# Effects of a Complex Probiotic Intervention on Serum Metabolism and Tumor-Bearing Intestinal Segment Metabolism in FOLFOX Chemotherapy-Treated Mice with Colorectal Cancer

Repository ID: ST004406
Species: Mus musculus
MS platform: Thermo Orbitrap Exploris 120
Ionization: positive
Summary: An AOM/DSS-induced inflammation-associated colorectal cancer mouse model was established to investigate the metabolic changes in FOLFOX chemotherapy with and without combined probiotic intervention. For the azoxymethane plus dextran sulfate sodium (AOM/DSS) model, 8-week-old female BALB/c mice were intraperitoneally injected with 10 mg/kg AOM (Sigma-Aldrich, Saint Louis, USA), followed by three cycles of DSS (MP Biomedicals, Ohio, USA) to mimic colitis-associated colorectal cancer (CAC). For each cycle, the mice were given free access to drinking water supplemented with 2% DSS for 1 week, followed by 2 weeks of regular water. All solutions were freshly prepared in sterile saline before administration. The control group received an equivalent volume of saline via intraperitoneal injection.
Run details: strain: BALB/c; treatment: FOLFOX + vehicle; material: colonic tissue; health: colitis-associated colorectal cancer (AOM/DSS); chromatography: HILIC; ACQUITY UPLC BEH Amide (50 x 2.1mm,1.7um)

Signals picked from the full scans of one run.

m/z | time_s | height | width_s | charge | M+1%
1009.637 | 168 | 6.2e5 | 3 | 2 | 72
885.124 | 168 | 6.0e5 | 3 | 2 | 159
698.600 | 168 | 5.4e5 | 3 | - | -
1144.665 | 168 | 5.1e5 | 2 | 2 | 169
1018.651 | 168 | 4.5e5 | 3 | 1 | 95
755.089 | 168 | 4.5e5 | 3 | - | -
1143.666 | 168 | 4.3e5 | 3 | - | -
83.455 | 168 | 3.5e5 | 3 | - | -
127.019 | 169 | 8.2e5 | 4 | - | -
956.144 | 169 | 6.6e5 | 3 | 2 | 168
1082.657 | 169 | 4.6e5 | 3 | - | -
457.532 | 169 | 4.3e5 | 7 | - | -
276.180 | 169 | 1.5e6 | 3 | - | -
168.044 | 169 | 1.5e6 | 3 | - | -
207.080 | 169 | 9.3e5 | 3 | - | -
148.060 | 169 | 8.0e5 | 3 | - | -
322.107 | 169 | 7.9e5 | 3 | - | -
270.010 | 169 | 6.6e5 | 7 | - | -
190.082 | 169 | 5.3e5 | 4 | - | -
201.087 | 169 | 4.7e5 | 3 | - | -
520.039 | 169 | 4.4e5 | 7 | 1 | 41
243.134 | 169 | 4.1e5 | 3 | - | -
637.066 | 169 | 3.7e5 | 5 | - | -
887.096 | 169 | 3.0e5 | 4 | 2 | 64
183.043 | 169 | 3.0e5 | 3 | - | -
700.074 | 169 | 2.7e5 | 5 | - | -
626.314 | 169 | 2.6e5 | 5 | - | -
207.028 | 169 | 2.5e5 | 10 | - | -
72.081 | 170 | 2.8e6 | 2 | - | -
395.025 | 170 | 1.7e6 | 7 | - | -
84.081 | 170 | 1.4e6 | 7 | - | -
304.198 | 170 | 6.6e5 | 3 | - | -
582.546 | 170 | 5.1e5 | 7 | - | -
474.252 | 170 | 4.4e5 | 5 | 1 | 35
575.556 | 170 | 4.1e5 | 7 | 2 | 46
160.097 | 170 | 4.0e5 | 11 | - | -
395.526 | 170 | 3.2e5 | 7 | - | -
332.517 | 170 | 3.0e5 | 7 | - | -
512.051 | 170 | 2.8e5 | 6 | - | -
888.092 | 170 | 2.5e5 | 4 | 2 | 56
387.036 | 171 | 2.6e6 | 7 | 2 | 33
398.203 | 171 | 1.8e6 | 3 | 1 | 16
276.101 | 171 | 1.2e6 | 3 | - | -
388.034 | 171 | 1.1e6 | 7 | 2 | 28
648.060 | 171 | 9.1e5 | 7 | 1 | 31
314.032 | 171 | 8.3e5 | 9 | 1 | 18
273.006 | 171 | 4.5e5 | 6 | - | -
242.096 | 171 | 3.3e5 | 3 | - | -
914.062 | 171 | 2.8e5 | 7 | - | -
718.553 | 171 | 2.8e5 | 4 | 1 | 69
1023.102 | 171 | 2.3e5 | 6 | - | -
773.077 | 171 | 1.9e6 | 7 | 1 | 20
618.145 | 171 | 1.8e6 | 3 | 1 | 17
743.160 | 171 | 1.3e6 | 3 | 1 | 20
114.066 | 171 | 9.6e5 | 15 | - | -
539.021 | 171 | 8.2e5 | 8 | - | -
868.174 | 171 | 6.4e5 | 2 | - | -
325.162 | 171 | 6.4e5 | 4 | - | -
396.023 | 171 | 5.0e5 | 7 | - | -
789.049 | 171 | 4.2e5 | 7 | 1 | 32
664.032 | 171 | 4.1e5 | 5 | - | -
383.068 | 171 | 3.4e5 | 3 | - | -
656.044 | 171 | 3.4e5 | 3 | - | -
898.085 | 171 | 3.2e5 | 3 | 1 | 48
710.566 | 171 | 2.8e5 | 3 | - | -
101.071 | 171 | 2.5e5 | 11 | - | -
585.552 | 171 | 2.5e5 | 4 | - | -
413.997 | 172 | 1.6e6 | 9 | 1 | 9
523.050 | 172 | 1.6e6 | 8 | - | -
204.995 | 172 | 1.3e6 | 7 | - | -
398.020 | 172 | 1.1e6 | 6 | 1 | 24
330.010 | 172 | 9.9e5 | 7 | - | -
265.070 | 172 | 9.2e5 | 4 | 1 | 16
246.022 | 172 | 9.0e5 | 8 | - | -
234.027 | 172 | 4.4e5 | 3 | - | -
200.077 | 172 | 4.1e5 | 4 | - | -
148.097 | 172 | 3.9e5 | 5 | - | -
390.085 | 172 | 3.5e5 | 3 | - | -
765.142 | 172 | 3.0e5 | 3 | - | -
143.118 | 172 | 2.8e5 | 3 | - | -
525.046 | 172 | 2.7e5 | 9 | - | -
176.164 | 172 | 2.2e5 | 4 | - | -
398.033 | 173 | 1.7e6 | 10 | - | -
219.097 | 173 | 8.0e5 | 3 | - | -
288.984 | 173 | 7.0e5 | 7 | - | -
241.079 | 173 | 6.9e5 | 3 | - | -
233.113 | 173 | 5.7e5 | 3 | - | -
241.103 | 173 | 3.3e5 | 4 | - | -
257.053 | 173 | 3.1e5 | 3 | - | -
278.117 | 173 | 1.1e6 | 3 | - | -
184.045 | 173 | 5.5e5 | 7 | - | -
264.101 | 173 | 4.8e5 | 3 | - | -
131.094 | 173 | 4.7e5 | 12 | - | -
310.965 | 173 | 3.0e5 | 5 | - | -
313.162 | 173 | 2.4e5 | 3 | - | -
138.068 | 173 | 2.3e5 | 3 | - | -
146.165 | 174 | 3.0e6 | 8 | 1 | 8
212.103 | 174 | 2.1e6 | 3 | - | -
242.150 | 174 | 1.7e6 | 4 | 1 | 11
124.024 | 174 | 1.3e6 | 7 | 1 | 12
557.125 | 174 | 8.9e5 | 2 | - | -
97.076 | 174 | 4.8e5 | 13 | - | -
223.031 | 174 | 3.5e5 | 3 | - | -
420.017 | 174 | 3.5e5 | 5 | - | -
130.104 | 174 | 3.2e5 | 8 | - | -
130.102 | 174 | 2.5e5 | 11 | - | -
188.176 | 175 | 2.9e6 | 14 | 1 | 10
106.086 | 175 | 2.8e6 | 3 | - | -
136.076 | 175 | 1.6e6 | 3 | - | -
129.113 | 175 | 1.6e6 | 7 | - | -
119.118 | 175 | 1.6e6 | 4 | - | -
83.060 | 175 | 1.5e6 | 14 | - | -
147.044 | 175 | 1.0e6 | 3 | - | -
329.065 | 175 | 8.6e5 | 3 | - | -
310.140 | 175 | 8.4e5 | 3 | - | -
171.149 | 175 | 7.7e5 | 20 | - | -
307.096 | 175 | 6.8e5 | 3 | - | -
200.023 | 175 | 6.7e5 | 7 | - | -
232.154 | 175 | 6.0e5 | 3 | - | -
345.043 | 175 | 5.8e5 | 3 | - | -
123.044 | 175 | 5.7e5 | 3 | - | -
119.049 | 175 | 4.7e5 | 3 | - | -
454.080 | 175 | 4.3e5 | 3 | - | -
280.049 | 175 | 3.5e5 | 3 | - | -
162.113 | 175 | 3.3e5 | 4 | - | -
230.152 | 175 | 2.8e5 | 3 | - | -
101.107 | 175 | 2.7e5 | 6 | - | -
316.187 | 175 | 2.7e5 | 4 | - | -
85.076 | 175 | 2.5e5 | 14 | - | -
188.128 | 175 | 2.2e6 | 3 | - | -
309.138 | 175 | 1.5e6 | 4 | - | -
433.248 | 175 | 8.1e5 | 3 | - | -
264.072 | 175 | 5.7e5 | 3 | - | -
185.960 | 175 | 5.5e5 | 5 | - | -
188.074 | 175 | 5.3e5 | 3 | - | -
225.207 | 175 | 2.8e5 | 7 | - | -
318.191 | 176 | 2.2e6 | 2 | - | -
142.035 | 176 | 1.2e6 | 10 | - | -
169.986 | 176 | 9.7e5 | 6 | - | -
199.999 | 176 | 8.2e5 | 11 | - | -
161.128 | 176 | 8.1e5 | 4 | - | -
434.127 | 176 | 3.6e5 | 5 | - | -
450.101 | 176 | 3.3e5 | 5 | - | -
144.032 | 176 | 2.5e5 | 5 | - | -
246.145 | 177 | 1.3e6 | 3 | - | -
274.049 | 177 | 4.5e5 | 5 | - | -
284.100 | 177 | 3.9e5 | 2 | - | -
331.209 | 177 | 3.9e5 | 5 | - | -
145.049 | 177 | 2.6e6 | 3 | - | -
130.086 | 177 | 2.4e6 | 3 | - | -
198.061 | 177 | 1.8e6 | 3 | - | -
85.028 | 177 | 1.7e6 | 3 | - | -
214.039 | 177 | 1.7e6 | 3 | - | -
239.087 | 177 | 1.5e6 | 3 | - | -
100.113 | 177 | 1.0e6 | 3 | - | -
158.012 | 177 | 9.7e5 | 7 | - | -
255.065 | 177 | 9.0e5 | 3 | - | -
117.068 | 177 | 7.3e5 | 3 | - | -
313.058 | 177 | 5.1e5 | 3 | - | -
329.032 | 177 | 4.8e5 | 5 | - | -
323.039 | 178 | 2.8e6 | 2 | - | -
144.102 | 178 | 1.5e6 | 3 | - | -
307.223 | 178 | 1.1e6 | 3 | - | -
237.181 | 178 | 4.9e5 | 8 | - | -
201.934 | 179 | 7.7e5 | 5 | - | -
278.952 | 179 | 2.6e6 | 3 | - | -
316.785 | 179 | 2.0e6 | 2 | - | -
193.981 | 179 | 1.5e6 | 3 | - | -
232.842 | 179 | 1.4e6 | 3 | - | -
203.175 | 179 | 9.3e5 | 4 | - | -
218.943 | 180 | 2.3e6 | 7 | - | -
289.959 | 180 | 1.8e6 | 2 | - | -
376.929 | 180 | 1.8e6 | 7 | 1 | 23
294.929 | 180 | 1.7e6 | 3 | - | -
156.042 | 180 | 1.6e6 | 3 | - | -
392.906 | 180 | 1.3e6 | 7 | - | -
140.047 | 180 | 1.2e6 | 7 | - | -
193.998 | 180 | 9.6e5 | 5 | - | -
279.111 | 180 | 9.5e5 | 3 | - | -
139.915 | 180 | 9.2e5 | 9 | - | -
490.883 | 180 | 6.0e5 | 6 | - | -
193.962 | 180 | 5.0e5 | 3 | - | -
356.855 | 180 | 4.5e5 | 6 | - | -
274.910 | 180 | 4.0e5 | 7 | - | -
220.941 | 180 | 3.3e5 | 7 | - | -
394.904 | 180 | 2.9e5 | 6 | - | -
375.803 | 180 | 2.6e5 | 7 | - | -
414.897 | 181 | 2.0e6 | 5 | - | -
485.913 | 181 | 1.4e6 | 3 | - | -
583.891 | 181 | 1.0e6 | 3 | - | -
474.906 | 181 | 7.0e5 | 5 | - | -
454.832 | 181 | 4.9e5 | 5 | - | -
669.737 | 181 | 4.9e5 | 5 | - | -
572.882 | 181 | 4.6e5 | 5 | - | -
650.787 | 181 | 4.5e5 | 4 | - | -
389.952 | 181 | 4.1e5 | 4 | - | -
208.014 | 181 | 3.5e5 | 5 | - | -
77.928 | 181 | 3.1e5 | 5 | - | -
826.778 | 181 | 2.0e6 | 3 | - | -
912.700 | 181 | 1.3e6 | 3 | - | -
804.672 | 181 | 1.0e6 | 4 | 1 | 38
166.951 | 181 | 1.0e6 | 5 | - | -
416.855 | 181 | 8.9e5 | 3 | - | -
932.667 | 181 | 8.5e5 | 3 | - | -
612.809 | 181 | 8.4e5 | 3 | - | -
122.924 | 181 | 8.2e5 | 6 | - | -
934.654 | 181 | 7.6e5 | 3 | 1 | 67
237.892 | 181 | 6.9e5 | 5 | - | -
416.895 | 181 | 6.5e5 | 5 | - | -
490.834 | 181 | 6.3e5 | 3 | - | -
867.683 | 181 | 5.8e5 | 4 | - | -
588.811 | 181 | 5.2e5 | 3 | - | -
614.811 | 181 | 4.9e5 | 3 | - | -
964.178 | 181 | 4.9e5 | 3 | - | -
112.896 | 181 | 4.8e5 | 6 | - | -
334.919 | 181 | 4.6e5 | 4 | - | -
1100.595 | 181 | 4.3e5 | 3 | - | -
476.904 | 181 | 4.2e5 | 5 | - | -
433.844 | 181 | 4.1e5 | 4 | - | -
710.789 | 181 | 3.9e5 | 5 | - | -
638.737 | 181 | 3.4e5 | 3 | - | -
74.306 | 181 | 3.3e5 | 3 | - | -
574.881 | 181 | 3.1e5 | 5 | - | -
308.850 | 181 | 3.1e5 | 4 | - | -
712.788 | 181 | 2.8e5 | 3 | - | -
1001.623 | 181 | 2.5e5 | 3 | - | -
728.802 | 182 | 2.9e6 | 3 | - | -
192.906 | 182 | 2.8e6 | 5 | - | -
318.878 | 182 | 2.7e6 | 4 | - | -
814.723 | 182 | 2.4e6 | 3 | 1 | 67
1060.659 | 182 | 2.0e6 | 3 | - | -
1058.668 | 182 | 2.0e6 | 3 | - | -
1018.733 | 182 | 1.8e6 | 3 | - | -
716.746 | 182 | 1.8e6 | 3 | - | -
334.873 | 182 | 1.5e6 | 5 | - | -
884.676 | 182 | 1.4e6 | 3 | 1 | 57
388.860 | 182 | 1.4e6 | 5 | - | -
512.874 | 182 | 1.4e6 | 4 | - | -
376.826 | 182 | 1.4e6 | 4 | - | -
924.755 | 182 | 1.4e6 | 3 | - | -
835.683 | 182 | 1.3e6 | 3 | 1 | 59
474.803 | 182 | 1.3e6 | 4 | - | -
883.680 | 182 | 1.3e6 | 3 | - | -
140.936 | 182 | 1.2e6 | 5 | - | -
715.748 | 182 | 1.2e6 | 3 | - | -
834.689 | 182 | 1.2e6 | 3 | - | -
736.713 | 182 | 1.1e6 | 3 | - | -
785.702 | 182 | 1.1e6 | 3 | - | -
610.851 | 182 | 1.0e6 | 3 | - | -
220.901 | 182 | 1.0e6 | 5 | - | -
696.781 | 182 | 9.9e5 | 3 | - | -
514.833 | 182 | 9.8e5 | 3 | - | -
432.852 | 182 | 9.8e5 | 4 | - | -
786.697 | 182 | 9.0e5 | 3 | - | -
982.652 | 182 | 8.6e5 | 3 | 1 | 83
815.224 | 182 | 7.7e5 | 3 | - | -
80.534 | 182 | 7.7e5 | 3 | - | -
1031.641 | 182 | 7.3e5 | 3 | 1 | 96
1158.639 | 182 | 7.1e5 | 3 | - | -
766.237 | 182 | 7.1e5 | 3 | - | -
882.682 | 182 | 7.1e5 | 3 | - | -
572.783 | 182 | 7.0e5 | 3 | - | -
687.725 | 182 | 6.8e5 | 3 | - | -
320.876 | 182 | 6.7e5 | 4 | - | -
74.085 | 182 | 6.3e5 | 3 | - | -
514.871 | 182 | 6.1e5 | 3 | - | -
194.905 | 182 | 6.0e5 | 5 | - | -
738.701 | 182 | 5.9e5 | 3 | - | -
722.727 | 182 | 5.3e5 | 4 | - | -
335.868 | 182 | 5.2e5 | 5 | - | -
516.832 | 182 | 5.1e5 | 3 | - | -
610.721 | 182 | 5.0e5 | 5 | - | -
835.190 | 182 | 4.9e5 | 3 | - | -
631.804 | 182 | 4.9e5 | 3 | - | -
735.716 | 182 | 4.8e5 | 3 | - | -
708.828 | 182 | 4.7e5 | 3 | - | -
965.665 | 182 | 4.6e5 | 3 | - | -
730.762 | 182 | 4.5e5 | 3 | - | -
1002.617 | 182 | 4.4e5 | 3 | - | -
836.185 | 182 | 4.2e5 | 3 | - | -
854.658 | 182 | 4.2e5 | 3 | 1 | 67
362.904 | 182 | 4.1e5 | 4 | - | -
534.824 | 182 | 4.0e5 | 4 | - | -
588.860 | 182 | 3.5e5 | 5 | - | -
236.899 | 182 | 3.3e5 | 4 | - | -
1033.623 | 182 | 3.3e5 | 3 | - | -
1004.605 | 182 | 3.2e5 | 3 | - | -
637.740 | 182 | 3.0e5 | 3 | - | -
334.865 | 182 | 3.0e5 | 4 | - | -
70.090 | 182 | 2.9e5 | 3 | - | -
83.224 | 182 | 2.8e5 | 4 | - | -
222.900 | 182 | 2.7e5 | 4 | - | -
212.068 | 182 | 2.7e5 | 3 | - | -
748.762 | 182 | 2.5e5 | 3 | - | -
686.837 | 182 | 2.5e5 | 3 | - | -
670.859 | 182 | 2.2e5 | 3 | - | -
632.783 | 183 | 1.3e6 | 5 | - | -
608.718 | 183 | 1.1e6 | 5 | - | -
378.842 | 183 | 1.1e6 | 3 | - | -
624.750 | 183 | 9.1e5 | 4 | - | -
706.696 | 183 | 8.8e5 | 4 | - | -
806.654 | 183 | 8.7e5 | 5 | 1 | 35
966.646 | 183 | 8.4e5 | 5 | - | -
390.858 | 183 | 6.9e5 | 5 | - | -
380.839 | 183 | 5.9e5 | 3 | - | -
737.705 | 183 | 5.9e5 | 4 | - | -
294.879 | 183 | 5.9e5 | 5 | - | -
808.641 | 183 | 5.6e5 | 5 | - | -
282.863 | 183 | 5.1e5 | 3 | - | -
902.650 | 183 | 4.8e5 | 3 | - | -
904.637 | 183 | 4.0e5 | 4 | - | -
756.681 | 183 | 3.0e5 | 3 | - | -
985.626 | 183 | 2.6e5 | 3 | - | -
1066.604 | 183 | 2.3e5 | 4 | - | -
472.785 | 183 | 2.9e6 | 6 | - | -
86.909 | 183 | 2.7e6 | 4 | - | -
428.796 | 183 | 2.6e6 | 6 | - | -
630.782 | 183 | 2.5e6 | 5 | - | -
532.805 | 183 | 1.5e6 | 6 | - | -
474.784 | 183 | 1.2e6 | 6 | - | -
182.888 | 183 | 1.0e6 | 4 | - | -
570.761 | 183 | 9.0e5 | 6 | - | -
280.865 | 183 | 8.9e5 | 3 | - | -
526.772 | 183 | 8.7e5 | 5 | - | -
510.741 | 183 | 7.9e5 | 3 | - | -
728.761 | 183 | 6.8e5 | 5 | - | -
534.805 | 183 | 5.7e5 | 5 | - | -
572.762 | 183 | 5.1e5 | 5 | - | -
376.807 | 183 | 5.0e5 | 7 | - | -
276.850 | 183 | 4.5e5 | 7 | - | -
184.886 | 183 | 4.4e5 | 3 | - | -
412.764 | 184 | 2.8e6 | 5 | - | -
180.871 | 184 | 2.2e6 | 8 | - | -
274.852 | 184 | 1.7e6 | 7 | - | -
414.762 | 184 | 1.4e6 | 4 | - | -
374.809 | 184 | 1.3e6 | 7 | - | -
632.761 | 184 | 1.2e6 | 5 | - | -
672.698 | 184 | 8.1e5 | 3 | - | -
634.740 | 184 | 7.6e5 | 3 | - | -
222.823 | 184 | 7.3e5 | 5 | - | -
534.783 | 184 | 6.0e5 | 7 | - | -
572.738 | 184 | 5.9e5 | 3 | - | -
772.657 | 184 | 4.1e5 | 3 | - | -
224.821 | 184 | 3.4e5 | 3 | - | -
512.741 | 184 | 3.3e5 | 6 | - | -
336.853 | 184 | 3.1e5 | 3 | - | -
810.613 | 184 | 2.7e5 | 4 | - | -
468.731 | 184 | 2.6e5 | 3 | - | -
98.926 | 184 | 2.4e5 | 8 | - | -
140.877 | 184 | 2.4e5 | 3 | - | -
334.815 | 184 | 2.3e5 | 7 | - | -
416.761 | 184 | 2.2e5 | 3 | - | -
246.156 | 184 | 2.2e5 | 3 | - | -
384.082 | 185 | 2.1e6 | 2 | - | -
474.764 | 185 | 1.2e6 | 5 | - | -
322.020 | 185 | 5.5e5 | 3 | - | -
476.763 | 185 | 4.9e5 | 4 | - | -
536.764 | 185 | 4.2e5 | 5 | - | -
574.718 | 185 | 3.8e5 | 4 | - | -
138.919 | 185 | 3.6e5 | 8 | - | -
512.719 | 185 | 2.9e5 | 4 | - | -
350.896 | 185 | 2.3e5 | 6 | - | -
550.677 | 185 | 2.3e5 | 4 | - | -
129.113 | 185 | 9.8e5 | 12 | - | -
179.982 | 185 | 9.5e5 | 3 | - | -
234.840 | 185 | 9.2e5 | 7 | - | -
276.831 | 185 | 9.0e5 | 7 | - | -
260.171 | 185 | 8.7e5 | 4 | - | -
636.719 | 185 | 6.0e5 | 5 | 1 | 15
674.675 | 185 | 5.5e5 | 4 | 1 | 22
774.633 | 185 | 3.8e5 | 4 | - | -
278.829 | 185 | 3.2e5 | 6 | - | -
338.831 | 185 | 3.0e5 | 7 | - | -
438.789 | 185 | 2.4e5 | 6 | - | -
414.744 | 186 | 1.8e6 | 5 | - | -
476.744 | 186 | 1.7e6 | 5 | - | -
372.752 | 186 | 1.3e6 | 5 | - | -
376.788 | 186 | 1.2e6 | 6 | - | -
576.699 | 186 | 1.1e6 | 5 | 1 | 22
174.124 | 186 | 1.1e6 | 3 | - | -
514.699 | 186 | 9.7e5 | 5 | - | -
416.742 | 186 | 9.2e5 | 5 | - | -
478.742 | 186 | 7.7e5 | 5 | - | -
227.032 | 186 | 7.0e5 | 3 | - | -
452.699 | 186 | 7.0e5 | 5 | - | -
378.786 | 186 | 5.8e5 | 5 | - | -
838.612 | 186 | 5.7e5 | 3 | 1 | 15
538.743 | 186 | 5.4e5 | 4 | - | -
614.653 | 186 | 4.8e5 | 5 | 1 | 16
516.698 | 186 | 4.5e5 | 5 | - | -
318.783 | 186 | 4.1e5 | 7 | - | -
120.048 | 186 | 2.6e5 | 11 | - | -
714.609 | 186 | 2.3e5 | 3 | - | -
874.589 | 186 | 2.2e5 | 3 | - | -
370.754 | 187 | 2.7e6 | 5 | - | -
204.134 | 187 | 2.4e6 | 3 | 1 | 7
638.699 | 187 | 2.1e6 | 5 | 1 | 18
676.654 | 187 | 1.1e6 | 5 | 1 | 27
85.028 | 187 | 6.3e5 | 3 | - | -
738.654 | 187 | 6.2e5 | 4 | 1 | 27
